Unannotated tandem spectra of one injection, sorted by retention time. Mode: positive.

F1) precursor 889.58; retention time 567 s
[610.2743, 14] [609.2676, 8] [593.2649, 11] [592.2639, 33] [591.2611, 18] [561.2411, 17] [560.2377, 55] [559.2339, 26]
[551.2575, 12] [550.2538, 25] [549.2479, 18] [542.2256, 7] [533.2455, 31] [532.2428, 100] [531.2397, 53] [522.2644, 9]
[517.2510, 10] [516.2489, 35] [515.2446, 19] [514.2352, 7] [505.2539, 9] [504.2487, 29] [503.2438, 23] [487.2395, 6]
[486.2394, 22] [485.2325, 19] [476.2126, 11] [460.2199, 8]

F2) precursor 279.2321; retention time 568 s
[173.1325, 7] [163.1126, 3] [159.1169, 8] [149.1327, 10] [149.0233, 10] [145.1020, 3] [137.1327, 9] [135.1171, 9]
[133.1013, 3] [131.0858, 3] [123.1171, 19] [121.1016, 15] [119.0859, 4] [109.1015, 42] [107.0861, 16] [97.1016, 8]
[97.0652, 3] [95.0860, 97] [93.0704, 15] [83.0861, 16] [81.0705, 100] [79.0548, 11] [71.0862, 8] [69.0706, 20]
[68.0581, 3] [67.0549, 95] [57.0707, 21] [55.0550, 9]

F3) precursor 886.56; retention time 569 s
[609.2712, 14] [608.2631, 4] [607.2551, 4] [591.2609, 35] [579.2611, 4] [577.2447, 3] [559.2346, 53] [550.2573, 4]
[549.2502, 25] [548.2413, 10] [547.2339, 13] [541.2239, 9] [536.2396, 3] [535.2302, 3] [531.2398, 100] [521.2609, 11]
[515.2449, 32] [513.2294, 5] [503.2448, 37] [502.2372, 4] [501.2284, 3] [486.2033, 5] [485.2342, 21] [484.2273, 3]
[477.2255, 5] [475.2097, 9] [459.2171, 6] [69.0706, 3]

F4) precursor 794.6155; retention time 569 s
[204.1102, 7] [203.1068, 100] [165.0911, 2]

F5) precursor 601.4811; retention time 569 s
[601.4799, 24] [345.2400, 4] [320.2279, 28] [319.2246, 100] [95.0861, 4]

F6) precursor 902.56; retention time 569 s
[625.2664, 11] [607.2559, 15] [606.2481, 7] [581.2769, 11] [579.2618, 7] [566.2501, 5] [565.2452, 87] [548.2432, 4]
[547.2346, 24] [538.2582, 100] [537.2505, 84] [523.2344, 7] [521.2556, 48] [520.2471, 4] [519.2407, 4] [504.2500, 6]
[503.2449, 93] [501.2294, 4] [494.2681, 7] [493.2618, 17] [492.2181, 6] [491.2047, 6] [477.2698, 8] [476.2625, 3]
[466.2372, 10] [465.2289, 13] [451.2141, 6] [69.0706, 4]

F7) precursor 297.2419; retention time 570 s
[267.2061, 6] [254.2838, 8] [251.2352, 7] [229.7461, 6] [184.1410, 4] [183.1376, 100] [169.1585, 35] [153.1270, 13]
[151.1481, 4] [138.1277, 6] [135.1163, 11] [121.1010, 18] [109.1011, 19] [107.0853, 7] [97.1013, 17] [95.0859, 35]
[93.0700, 8] [83.0857, 26] [81.0701, 35] [79.0547, 4] [71.0860, 23] [71.0130, 4] [69.0704, 30] [67.0547, 21]
[60.0449, 8] [57.0705, 33] [57.0341, 6] [55.0547, 5]

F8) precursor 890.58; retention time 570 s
[611.2748, 14] [610.2719, 14] [593.2662, 35] [592.2623, 29] [562.2415, 13] [561.2395, 55] [560.2364, 54] [559.2333, 16]
[551.2560, 30] [550.2512, 27] [549.2451, 14] [534.2491, 21] [533.2449, 93] [532.2418, 100] [531.2388, 34] [523.2650, 10]
[522.2598, 13] [517.2500, 31] [516.2468, 37] [515.2422, 19] [505.2500, 30] [504.2465, 37] [503.2417, 17] [487.2428, 23]
[486.2384, 29] [485.2311, 12] [477.2156, 9] [476.2116, 11]

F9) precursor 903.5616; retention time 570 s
[625.2664, 9] [607.2552, 14] [606.2497, 6] [581.2761, 10] [579.2607, 6] [566.2488, 19] [565.2447, 74] [548.2397, 8]
[547.2341, 21] [539.2606, 17] [538.2570, 100] [537.2501, 69] [523.2340, 6] [522.2582, 9] [521.2550, 44] [520.2477, 4]
[519.2399, 4] [504.2481, 18] [503.2444, 75] [501.2276, 4] [494.2664, 10] [493.2630, 16] [492.2057, 7] [491.2026, 4]
[477.2683, 7] [466.2338, 10] [465.2277, 11] [451.2140, 6]

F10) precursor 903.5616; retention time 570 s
[625.2649, 6] [608.2585, 6] [607.2543, 12] [581.2753, 7] [567.2511, 5] [566.2480, 32] [565.2448, 52] [548.2383, 12]
[547.2343, 17] [540.2629, 5] [539.2605, 42] [538.2563, 100] [537.2501, 59] [523.2352, 7] [522.2588, 18] [521.2551, 31]
[520.2476, 5] [505.2516, 5] [504.2476, 33] [503.2444, 57] [494.2662, 11] [493.2645, 13] [492.2043, 5] [491.2027, 4]
[477.2678, 6] [466.2343, 12] [465.2288, 11] [451.2130, 6]

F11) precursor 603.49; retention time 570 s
[603.4914, 31] [321.2325, 27] [320.2278, 100] [319.2245, 89] [230.2774, 3] [81.0705, 2]

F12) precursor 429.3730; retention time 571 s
[219.1380, 6] [205.1224, 14] [201.1277, 4] [191.1067, 16] [189.1276, 2] [187.1120, 4] [177.1265, 3] [177.0911, 14]
[175.1119, 7] [173.1327, 3] [166.0944, 7] [165.0911, 100] [164.0836, 2] [163.1118, 16] [159.1169, 2] [149.0962, 13]
[139.0753, 3] [137.0959, 3] [109.1016, 5] [97.1017, 3] [95.0860, 7] [85.1017, 10] [83.0861, 3] [81.0704, 7]
[71.0862, 18] [69.0705, 5] [57.0706, 22] [55.0548, 2]

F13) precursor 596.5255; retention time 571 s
[279.2315, 23] [261.2210, 11] [251.2366, 27] [243.2110, 5] [233.2263, 8] [184.1414, 6] [183.1380, 100] [169.1586, 19]
[153.1273, 30] [151.1479, 5] [149.1327, 6] [141.1275, 20] [139.1115, 5] [135.1167, 14] [125.0960, 9] [123.1169, 15]
[121.1013, 19] [109.1014, 15] [107.0856, 9] [97.1015, 12] [95.0859, 29] [93.0702, 10] [83.0861, 11] [81.0704, 23]
[71.0861, 15] [69.0704, 14] [67.0548, 15] [57.0706, 14]

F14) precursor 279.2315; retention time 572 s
[183.1389, 12] [153.1277, 31] [149.1329, 15] [149.0234, 19] [135.1169, 45] [131.0859, 13] [123.1170, 19] [121.1015, 43]
[119.0862, 10] [109.1015, 50] [107.0859, 43] [97.1016, 17] [97.0653, 16] [95.0860, 81] [93.0703, 56] [91.0548, 13]
[83.0861, 45] [83.0497, 11] [81.0705, 100] [79.0549, 30] [71.0862, 17] [71.0497, 12] [69.0706, 75] [67.0549, 83]
[63.9388, 32] [57.0707, 26] [55.0550, 23] [55.0186, 38]

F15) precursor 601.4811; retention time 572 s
[601.4819, 20] [321.2397, 11] [320.2280, 32] [319.2246, 100]

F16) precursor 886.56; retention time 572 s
[609.2711, 13] [608.2624, 3] [607.2557, 4] [591.2608, 35] [579.2610, 4] [577.2457, 3] [559.2346, 54] [550.2582, 4]
[549.2503, 25] [548.2416, 10] [547.2339, 13] [541.2240, 9] [536.2419, 3] [531.2399, 100] [521.2604, 12] [515.2449, 32]
[513.2293, 5] [503.2449, 37] [502.2366, 4] [501.2294, 3] [492.2545, 3] [486.2035, 5] [485.2343, 22] [484.2264, 3]
[477.2248, 5] [475.2111, 10] [459.2169, 7] [69.0706, 3]

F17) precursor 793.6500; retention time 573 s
[793.6545, 100] [509.3841, 1] [203.1069, 64] [165.0910, 2] [81.0706, 2]

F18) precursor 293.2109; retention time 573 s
[275.2007, 6] [223.1324, 8] [177.1273, 9] [163.1115, 22] [159.1170, 7] [152.1151, 6] [151.1117, 100] [149.0959, 14]
[145.1010, 7] [131.0858, 5] [123.0805, 6] [121.1009, 8] [119.0858, 9] [109.1014, 7] [107.0858, 10] [105.0698, 7]
[95.0859, 12] [95.0495, 67] [93.0703, 11] [91.0547, 8] [83.0859, 9] [81.0703, 12] [79.0546, 8] [71.0861, 14]
[69.0704, 6] [67.0548, 10] [63.9358, 14] [55.0550, 9]

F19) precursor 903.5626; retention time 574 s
[625.2671, 8] [607.2562, 14] [606.2475, 6] [581.2777, 9] [579.2648, 5] [566.2495, 21] [565.2457, 71] [548.2410, 8]
[547.2351, 23] [539.2620, 17] [538.2579, 100] [537.2509, 78] [523.2369, 5] [522.2606, 9] [521.2561, 40] [520.2471, 4]
[519.2392, 5] [504.2490, 18] [503.2454, 74] [501.2299, 5] [494.2687, 9] [493.2654, 12] [492.2055, 7] [491.2023, 7]
[477.2706, 7] [466.2363, 11] [465.2288, 12] [451.2126, 6]

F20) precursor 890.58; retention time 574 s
[611.2763, 15] [610.2714, 14] [593.2668, 32] [592.2637, 28] [562.2436, 11] [561.2404, 50] [560.2371, 52] [559.2341, 16]
[551.2564, 25] [550.2528, 31] [549.2462, 16] [534.2497, 20] [533.2457, 94] [532.2426, 100] [531.2392, 34] [523.2646, 11]
[522.2631, 13] [517.2513, 29] [516.2480, 36] [515.2416, 19] [505.2515, 29] [504.2475, 37] [503.2443, 14] [487.2456, 21]
[486.2378, 28] [485.2338, 13] [477.2151, 11] [476.2106, 11]

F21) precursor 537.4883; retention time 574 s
[175.1481, 7] [161.1324, 13] [149.1327, 8] [147.1168, 18] [137.0962, 7] [135.1171, 12] [133.1013, 28] [123.1170, 19]
[121.1012, 14] [119.0857, 18] [111.1171, 15] [109.1015, 43] [107.0859, 20] [105.0704, 11] [97.1016, 67] [97.0654, 7]
[95.0859, 67] [93.0701, 15] [91.0545, 13] [85.1017, 21] [83.0860, 90] [81.0704, 68] [79.0547, 7] [71.0862, 48]
[69.0705, 100] [67.0549, 34] [57.0706, 65] [55.0550, 47]

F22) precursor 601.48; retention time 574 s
[601.4794, 37] [320.2251, 12] [319.2242, 100] [319.1954, 4] [204.1092, 6] [203.1066, 27] [165.0918, 3] [95.0859, 3]
[93.0702, 2] [81.0704, 3] [69.0703, 3]

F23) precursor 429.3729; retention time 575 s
[233.1530, 2] [219.1380, 7] [215.1429, 2] [205.1223, 11] [201.1273, 3] [191.1066, 14] [187.1116, 3] [177.1271, 3]
[177.0910, 13] [175.1115, 6] [173.1326, 2] [166.0945, 5] [165.0910, 100] [164.0833, 5] [163.1117, 15] [159.1167, 3]
[149.0961, 11] [139.0754, 2] [137.0960, 2] [109.1014, 4] [95.0859, 6] [85.1017, 8] [83.0860, 3] [81.0704, 5]
[71.0862, 14] [69.0705, 4] [57.0706, 17]

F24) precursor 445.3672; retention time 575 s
[445.3699, 28] [417.3722, 23] [399.3616, 15] [221.1531, 15] [207.1382, 19] [193.1225, 23] [179.1061, 15] [177.0912, 19]
[175.1116, 15] [165.0910, 38] [165.0548, 16] [151.0751, 43] [139.0753, 66] [137.0596, 95] [121.1014, 17] [111.1169, 29]
[109.1012, 26] [107.0860, 20] [97.1014, 60] [95.0858, 46] [93.0700, 16] [85.1017, 36] [83.0859, 71] [81.0703, 33]
[71.0861, 67] [69.0704, 100] [57.0706, 98] [55.0549, 30]

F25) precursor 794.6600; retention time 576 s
[794.6561, 100] [515.3695, 1] [513.3576, 2] [510.3829, 1] [509.3826, 1] [204.1108, 2] [203.1065, 21] [165.0912, 1]
[107.0859, 1] [95.0861, 1] [81.0705, 1] [63.8997, 1] [63.8959, 5]

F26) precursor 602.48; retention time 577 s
[602.4846, 11] [320.2277, 28] [319.2241, 100]

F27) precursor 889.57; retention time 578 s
[610.2723, 15] [609.2687, 9] [593.2656, 14] [592.2635, 35] [591.2609, 16] [561.2405, 17] [560.2364, 52] [559.2336, 26]
[551.2580, 11] [550.2524, 25] [549.2480, 16] [542.2263, 8] [533.2458, 34] [532.2420, 100] [531.2389, 55] [522.2625, 12]
[521.2598, 6] [517.2534, 10] [516.2474, 31] [515.2430, 19] [505.2534, 9] [504.2479, 33] [503.2436, 23] [486.2384, 25]
[485.2337, 16] [476.2098, 9] [475.2050, 6] [460.2200, 7]

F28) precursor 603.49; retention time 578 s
[603.4952, 30] [321.2367, 32] [320.2270, 91] [319.2238, 100] [311.2933, 3] [109.1016, 3] [81.0702, 4] [74.0967, 3]

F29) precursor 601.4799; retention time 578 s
[601.4805, 24] [320.2272, 11] [319.2240, 100]

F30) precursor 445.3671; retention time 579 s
[445.3662, 15] [417.3709, 32] [399.3636, 18] [207.1380, 21] [193.1222, 20] [189.1261, 18] [179.0697, 16] [177.0904, 23]
[175.1117, 15] [165.0908, 33] [151.0751, 44] [139.0751, 76] [138.0671, 15] [137.0597, 95] [135.0802, 17] [111.1169, 30]
[109.1014, 30] [107.0857, 29] [97.1014, 56] [95.0857, 44] [93.0701, 20] [85.1016, 41] [83.0859, 75] [81.0703, 35]
[71.0860, 72] [69.0704, 89] [57.0705, 100] [55.0549, 34]

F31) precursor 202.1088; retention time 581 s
[202.1089, 13] [188.0834, 4] [179.0923, 5] [162.0881, 6] [161.0822, 100] [134.0713, 5] [121.0640, 5] [120.0557, 15]
[93.0452, 5] [79.0294, 3] [68.0500, 3]

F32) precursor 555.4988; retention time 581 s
[538.4616, 100] [254.8721, 5] [161.1328, 5] [155.1424, 6] [147.1167, 10] [145.1006, 5] [135.1167, 8] [133.1012, 20]
[123.1162, 5] [121.1010, 9] [119.0853, 7] [109.1013, 19] [107.0862, 8] [97.1016, 21] [95.0859, 28] [93.0705, 11]
[91.0547, 6] [83.0860, 32] [81.0704, 41] [79.0546, 8] [71.0861, 9] [69.0703, 31] [67.0547, 12] [57.0704, 8]
[55.0550, 7]

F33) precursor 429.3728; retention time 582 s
[233.1535, 3] [219.1379, 6] [205.1221, 13] [201.1273, 3] [191.1065, 13] [189.1270, 2] [187.1115, 3] [177.1267, 3]
[177.0908, 11] [175.1115, 5] [173.1327, 2] [166.0943, 5] [165.0909, 100] [164.0830, 9] [163.1117, 15] [149.0960, 10]
[139.0751, 2] [137.0961, 2] [109.1014, 3] [95.0858, 5] [85.1016, 8] [83.0859, 4] [81.0703, 5] [71.0861, 14]
[69.0704, 5] [57.0706, 17] [55.0548, 2]

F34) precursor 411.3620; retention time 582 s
[411.3621, 100] [177.1629, 10] [175.1118, 10] [163.1481, 13] [163.1118, 7] [161.0958, 11] [159.1169, 6] [157.1014, 10]
[149.1323, 8] [149.0960, 7] [147.1169, 6] [135.1166, 12] [123.1167, 6] [121.1012, 10] [111.1169, 7] [109.1014, 16]
[107.0858, 11] [107.0494, 10] [97.1017, 9] [95.0858, 24] [93.0703, 11] [85.1016, 14] [83.0861, 11] [81.0704, 62]
[71.0861, 15] [69.0705, 14] [67.0547, 7] [57.0706, 12]

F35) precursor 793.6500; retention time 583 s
[793.6547, 100] [511.3419, 2] [203.1066, 76] [165.0915, 4] [109.1021, 2] [107.0862, 2] [95.0861, 2] [81.0705, 4]

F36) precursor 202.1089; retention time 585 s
[202.1086, 12] [188.0826, 3] [179.0923, 6] [175.0979, 3] [162.0867, 5] [161.0820, 100] [134.0711, 4] [121.0635, 4]
[120.0557, 15] [119.0606, 5] [93.0448, 6] [79.0295, 5] [68.0499, 4] [64.0353, 9]

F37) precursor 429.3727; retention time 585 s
[233.1542, 2] [219.1377, 6] [205.1221, 13] [201.1271, 3] [191.1065, 12] [189.1274, 2] [187.1116, 3] [179.1063, 2]
[177.1270, 3] [177.0909, 12] [175.1117, 5] [166.0942, 6] [165.0909, 100] [164.0830, 11] [163.1116, 15] [149.0960, 9]
[139.0745, 2] [137.0960, 2] [109.1014, 3] [97.1015, 2] [95.0858, 5] [85.1016, 8] [83.0859, 4] [81.0703, 5]
[71.0861, 15] [69.0705, 4] [57.0706, 19]

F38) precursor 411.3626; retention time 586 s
[411.3619, 100] [393.3517, 4] [177.1636, 4] [175.1116, 4] [163.1481, 7] [157.1010, 10] [149.1322, 4] [135.1169, 7]
[123.1170, 4] [121.1014, 6] [111.1171, 4] [109.1014, 8] [109.0650, 23] [107.0857, 7] [107.0494, 13] [97.1015, 11]
[97.0651, 30] [95.0859, 14] [93.0702, 5] [85.1016, 6] [83.0860, 72] [81.0703, 69] [79.0547, 4] [71.0861, 14]
[69.0705, 27] [67.0549, 4] [57.0706, 17] [55.0549, 17]

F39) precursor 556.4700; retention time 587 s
[556.4729, 100] [539.4634, 3] [538.4633, 25] [487.3966, 1] [486.3952, 14] [468.3839, 7] [443.8178, 1] [292.2271, 8]
[274.2172, 2] [151.1119, 5] [145.1016, 2] [135.1169, 4] [133.1013, 12] [123.1173, 2] [119.0858, 2] [109.1017, 13]
[109.0655, 2] [107.0859, 5] [105.0700, 4] [97.0652, 1] [95.0859, 7] [95.0498, 2] [93.0704, 5] [91.0547, 5]
[89.0602, 2] [81.0705, 10] [69.0704, 6] [67.0548, 8]

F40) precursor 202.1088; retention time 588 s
[202.1088, 13] [179.0930, 6] [175.0973, 2] [162.0878, 4] [161.0821, 100] [134.0714, 3] [121.0636, 4] [120.0558, 15]
[93.0450, 6] [79.0295, 4] [68.0500, 2]

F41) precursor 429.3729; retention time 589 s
[311.2937, 3] [233.1527, 2] [219.1375, 5] [205.1221, 14] [201.1271, 3] [191.1067, 10] [187.1118, 2] [177.1273, 3]
[177.0909, 12] [175.1116, 5] [173.1324, 2] [166.0945, 5] [165.0910, 100] [164.0832, 13] [163.1116, 15] [149.0961, 9]
[137.0959, 3] [109.1017, 3] [97.1015, 2] [95.0858, 6] [85.1016, 8] [83.0859, 3] [81.0705, 5] [71.0861, 12]
[69.0705, 4] [67.0548, 2] [57.0706, 15]

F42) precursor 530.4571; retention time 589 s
[530.4576, 100] [513.4514, 7] [512.4467, 26] [460.3802, 13] [442.3671, 3] [332.2964, 7] [292.2266, 9] [275.1995, 2]
[274.2184, 3] [222.1484, 3] [159.1172, 2] [149.1325, 2] [145.1017, 2] [135.1172, 3] [133.1015, 10] [123.1169, 3]
[121.0650, 3] [109.1014, 11] [107.0857, 9] [105.0701, 4] [97.0651, 3] [95.0859, 11] [93.0700, 2] [91.0547, 3]
[81.0702, 13] [69.0704, 3] [67.0547, 9] [55.0549, 3]

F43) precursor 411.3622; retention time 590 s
[411.3622, 100] [393.3518, 3] [177.1639, 3] [163.1478, 5] [159.1171, 4] [157.1011, 11] [149.1325, 4] [147.1169, 3]
[145.1013, 4] [135.1168, 7] [123.1170, 4] [121.1014, 4] [109.1015, 8] [109.0651, 5] [107.0860, 7] [107.0495, 13]
[97.1015, 6] [97.0652, 7] [95.0859, 13] [93.0703, 5] [85.1018, 5] [83.0860, 19] [81.0704, 68] [71.0861, 9]
[69.0705, 12] [67.0548, 4] [57.0706, 8] [55.0550, 6]

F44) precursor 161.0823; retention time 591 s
[161.0821, 100] [159.0662, 3] [144.0555, 2] [138.0659, 7] [135.0666, 4] [134.0714, 19] [133.1012, 2] [133.0640, 5]
[121.0637, 59] [120.0558, 66] [119.0857, 5] [119.0606, 6] [111.0554, 4] [108.0561, 4] [107.0606, 6] [105.0701, 5]
[96.0446, 5] [95.0606, 7] [93.0451, 24] [92.0497, 3] [81.0451, 3] [80.0373, 14] [79.0296, 22] [69.0452, 4]
[68.0501, 14] [67.0295, 4] [65.9245, 2] [54.0345, 5]

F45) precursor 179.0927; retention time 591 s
[179.0930, 17] [162.1022, 7] [161.0824, 4] [149.1197, 2] [139.1101, 2] [139.0982, 2] [138.1025, 5] [137.1069, 5]
[137.0821, 100] [136.0866, 12] [122.0717, 4] [121.0759, 2] [120.0559, 4] [112.0871, 4] [111.0916, 4] [110.0714, 11]
[109.0764, 2] [97.0763, 6] [97.0400, 22] [96.0558, 5] [95.0608, 26] [68.0499, 4] [56.0138, 25]

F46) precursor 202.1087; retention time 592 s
[202.1089, 12] [188.0826, 5] [179.0925, 6] [175.0981, 2] [162.0869, 6] [161.0821, 100] [159.1162, 2] [134.0708, 3]
[121.0638, 4] [120.0557, 17] [119.0604, 3] [95.0608, 3] [93.0452, 5] [79.0295, 5] [68.0500, 2]

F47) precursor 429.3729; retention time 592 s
[311.2938, 3] [233.1532, 2] [219.1375, 4] [205.1224, 13] [201.1271, 3] [191.1064, 12] [189.1273, 3] [187.1120, 2]
[177.0908, 11] [175.1116, 5] [166.0940, 5] [165.0909, 100] [164.0832, 13] [163.1116, 15] [159.1169, 3] [149.0959, 9]
[139.0753, 2] [137.0958, 2] [121.1009, 3] [109.1015, 4] [97.1014, 2] [95.0858, 7] [85.1017, 7] [83.0861, 4]
[81.0704, 6] [71.0861, 13] [69.0704, 5] [57.0705, 17]

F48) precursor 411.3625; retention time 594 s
[411.3620, 100] [393.3540, 4] [177.1641, 3] [171.1165, 4] [163.1475, 4] [161.0955, 4] [159.1173, 4] [157.1012, 10]
[149.1326, 4] [145.1011, 4] [135.1168, 6] [133.1012, 4] [123.1169, 4] [121.1016, 6] [109.1015, 6] [109.0649, 6]
[107.0855, 6] [107.0494, 15] [97.1020, 4] [97.0650, 11] [95.0858, 16] [93.0701, 4] [83.0860, 24] [81.0704, 82]
[71.0861, 14] [69.0704, 15] [57.0705, 11] [55.0549, 11]

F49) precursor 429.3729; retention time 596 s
[311.2934, 5] [219.1380, 5] [215.1418, 3] [205.1220, 11] [191.1065, 14] [177.1262, 2] [177.0909, 12] [175.1118, 4]
[173.1321, 4] [166.0944, 5] [165.0909, 100] [164.0831, 9] [163.1118, 14] [159.1165, 3] [149.0960, 10] [109.1014, 6]
[97.1017, 3] [95.0859, 10] [85.1016, 7] [83.0859, 4] [81.0702, 6] [71.0861, 16] [69.0704, 7] [57.0705, 21]
[55.0549, 3]

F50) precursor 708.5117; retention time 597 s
[552.3334, 3] [551.3287, 13] [497.2744, 3] [496.2694, 29] [495.2662, 100] [441.2094, 2] [440.2073, 14] [439.2037, 44]
[383.1412, 11] [57.0707, 7]

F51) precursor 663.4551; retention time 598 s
[551.3281, 3] [496.2700, 15] [495.2663, 95] [440.2076, 14] [439.2037, 100] [384.1438, 5] [383.1409, 43] [327.0774, 10]
[57.0707, 14]

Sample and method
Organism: Euphorbiaceae
Instrument: Q-Exactive Plus
Preparation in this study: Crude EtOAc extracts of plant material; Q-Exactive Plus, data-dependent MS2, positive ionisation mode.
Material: plant crude extract
Extract: ethyl acetate
Setting: New Caledonia
Method: Q-Exactive Plus, ddMS2, positive mode
Data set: New Caledonian Euphorbiaceae part1
Keywords: euphorbiaceae, new-caledonia
Accession: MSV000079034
